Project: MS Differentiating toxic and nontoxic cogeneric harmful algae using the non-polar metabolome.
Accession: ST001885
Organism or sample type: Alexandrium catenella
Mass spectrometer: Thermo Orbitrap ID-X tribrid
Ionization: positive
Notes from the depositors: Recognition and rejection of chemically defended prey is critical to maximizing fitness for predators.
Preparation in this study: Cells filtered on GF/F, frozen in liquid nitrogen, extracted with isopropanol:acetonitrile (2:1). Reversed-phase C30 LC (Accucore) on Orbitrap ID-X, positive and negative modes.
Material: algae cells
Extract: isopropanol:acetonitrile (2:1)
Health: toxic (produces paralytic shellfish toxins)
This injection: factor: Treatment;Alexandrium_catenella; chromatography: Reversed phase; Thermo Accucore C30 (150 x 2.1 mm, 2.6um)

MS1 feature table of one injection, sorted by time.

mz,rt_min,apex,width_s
758.578,2.74,5.4e5,6
794.578,2.74,5.4e5,3
764.568,2.74,4.8e5,3
984.677,2.74,4.6e5,9
341.305,2.74,4.3e5,5
772.500,2.75,1.1e6,4
905.528,2.75,4.3e5,4
732.541,2.76,2.5e6,4
1150.794,2.76,1.1e6,3
850.560,2.77,1.9e6,4
1741.050,2.78,4.1e6,3
854.578,2.78,2.6e6,4
767.474,2.78,2.5e6,4
868.593,2.78,1.8e6,4
173.448,2.78,1.1e6,4
848.625,2.78,1.0e6,4
904.524,2.78,8.3e5,5
749.463,2.78,7.4e5,3
840.562,2.78,5.6e5,3
830.542,2.78,5.4e5,4
622.447,2.78,5.0e5,4
642.494,2.78,4.5e5,6
680.531,2.78,4.3e5,6
790.784,2.78,4.2e5,4
811.511,2.79,3.0e6,4
1520.943,2.79,1.7e6,3
878.635,2.79,1.2e6,5
587.410,2.79,6.2e5,3
1576.963,2.79,5.8e5,4
952.651,2.79,5.1e5,10
809.500,2.79,4.5e5,5
798.515,2.79,4.2e5,4
854.508,2.80,7.3e5,4
810.515,2.80,5.5e5,4
728.567,2.81,4.3e6,4
794.556,2.81,3.6e6,3
756.541,2.81,1.9e6,3
810.496,2.81,1.8e6,4
979.539,2.81,1.1e6,5
886.583,2.81,1.0e6,5
887.586,2.81,9.5e5,4
807.561,2.81,8.5e5,3
842.599,2.81,5.6e5,3
1002.615,2.81,5.1e5,4
598.468,2.82,1.5e6,4
834.600,2.82,1.4e6,10
805.429,2.82,8.6e5,5
894.667,2.82,5.5e5,4
951.587,2.82,5.5e5,5
1747.008,2.82,4.1e5,4
416.373,2.83,2.5e6,3
786.551,2.83,2.0e6,3
436.342,2.83,2.0e6,3
934.640,2.83,1.8e6,4
360.326,2.83,1.8e6,3
800.567,2.83,1.2e6,6
806.557,2.83,9.1e5,3
478.389,2.83,8.2e5,4
367.336,2.83,4.8e5,3
492.405,2.83,4.4e5,2
636.505,2.83,4.0e5,3
425.447,2.84,7.4e5,3
840.538,2.84,4.8e5,2
874.640,2.85,1.5e6,4
850.583,2.85,1.5e6,3
774.516,2.85,1.1e6,3
734.557,2.85,9.3e5,3
864.575,2.85,5.8e5,2
868.651,2.85,1.4e6,4
1060.693,2.85,7.6e5,4
550.468,2.85,5.6e5,4
463.378,2.85,4.6e5,3
1003.598,2.85,4.0e5,7
750.552,2.86,2.6e6,4
784.573,2.86,2.5e6,4
988.664,2.86,1.6e6,5
940.651,2.86,8.8e5,4
173.449,2.86,8.5e5,6
1554.997,2.87,2.8e6,4
1568.053,2.87,2.3e6,4
333.242,2.87,2.0e6,4
814.530,2.87,1.4e6,4
762.552,2.87,1.1e6,3
800.604,2.87,7.1e5,6
1750.035,2.87,7.1e5,5
770.493,2.87,6.9e5,3
1760.624,2.87,6.7e5,3
1745.080,2.88,3.8e6,4
607.436,2.88,2.4e6,4
866.672,2.88,2.2e6,5
340.357,2.88,1.2e6,5
769.489,2.88,8.6e5,3
1046.677,2.88,8.3e5,4
856.594,2.88,8.3e5,4
609.487,2.88,6.4e5,4
870.609,2.88,6.2e5,4
1377.969,2.88,5.5e5,4
766.583,2.88,4.6e5,4
744.541,2.89,3.6e6,3
1004.630,2.89,2.9e6,6
1559.952,2.89,2.4e6,4
635.467,2.89,1.0e6,4
574.468,2.89,1.0e6,4
888.599,2.89,8.9e5,5
1585.080,2.89,8.5e5,4
905.574,2.89,8.2e5,3
1002.596,2.89,6.4e5,6
974.649,2.89,6.4e5,3
988.599,2.89,6.3e5,4
732.562,2.89,5.1e5,3
1761.125,2.89,4.5e5,3
983.575,2.89,4.3e5,9
840.641,2.89,4.1e5,4
437.483,2.90,3.4e6,4
1751.039,2.90,8.0e5,5
908.625,2.90,7.9e5,3
676.492,2.90,7.4e5,4
989.602,2.90,6.4e5,3
1940.120,2.90,5.9e5,4
898.662,2.90,5.5e5,7
754.604,2.90,4.7e5,3
879.639,2.90,4.2e5,3
880.651,2.91,4.3e6,4
824.523,2.91,3.0e6,3
776.568,2.91,2.3e6,3
975.667,2.91,9.8e5,3
938.672,2.91,7.3e5,9
776.233,2.91,7.1e5,3
819.608,2.91,6.8e5,3
614.443,2.91,4.1e5,7
788.567,2.92,2.5e6,3
1000.599,2.92,1.7e6,3
826.583,2.92,4.6e5,3
772.572,2.93,1.4e6,3
830.578,2.93,7.2e5,3
436.342,2.94,1.1e6,6
952.599,2.94,1.1e6,3
952.687,2.94,1.1e6,3
850.560,2.94,8.0e5,10
936.656,2.94,5.9e5,4
984.578,2.94,4.2e5,6
958.698,2.94,4.1e5,6
875.636,2.95,1.9e6,4
759.661,2.95,1.2e6,5
932.602,2.95,7.4e5,4
785.448,2.95,5.8e5,3
478.389,2.95,5.3e5,5
727.555,2.95,4.2e5,7
796.615,2.96,1.1e6,3
413.421,2.96,9.7e5,4
506.442,2.96,8.0e5,3
937.557,2.96,7.2e5,3
960.633,2.96,5.4e5,3
413.266,2.96,4.1e5,5
391.366,2.96,1.7e6,3
871.620,2.96,1.5e6,4
414.442,2.96,1.2e6,4
710.578,2.96,9.1e5,3
442.473,2.96,8.0e5,4
759.743,2.96,7.8e5,3
846.609,2.97,8.5e5,4
896.682,2.97,5.3e5,4
836.604,2.98,4.3e6,3
788.531,2.98,1.9e6,3
726.552,2.98,9.9e5,6
720.541,2.99,3.2e6,5
833.460,2.99,4.9e5,4
762.531,2.99,4.2e5,6
1611.984,3.00,4.0e6,3
1163.881,3.00,1.5e6,3
706.719,3.00,1.4e6,4
732.541,3.00,1.4e6,3
852.599,3.00,1.1e6,3
795.504,3.00,7.4e5,2
419.316,3.00,4.9e5,4
815.586,3.00,4.8e5,5
851.563,3.00,4.4e5,13
752.568,3.01,3.1e6,3
1002.615,3.01,3.0e6,4
633.452,3.01,2.8e6,3
600.484,3.01,2.0e6,3
882.610,3.01,1.7e6,3
839.542,3.01,1.6e6,3
896.625,3.01,1.1e6,4
331.227,3.01,8.4e5,3
359.258,3.01,6.7e5,3
829.594,3.01,6.5e5,3
1228.705,3.01,5.2e5,5
762.552,3.01,4.8e5,3
801.553,3.02,4.6e6,3
771.589,3.02,3.9e6,3
1751.052,3.02,1.3e6,3
838.527,3.02,1.1e6,4
829.584,3.02,9.0e5,4
959.554,3.02,4.8e5,5
856.524,3.03,2.9e6,5
736.572,3.03,2.1e6,3
752.589,3.03,1.8e6,3
670.526,3.03,1.5e6,4
878.636,3.03,1.0e6,3
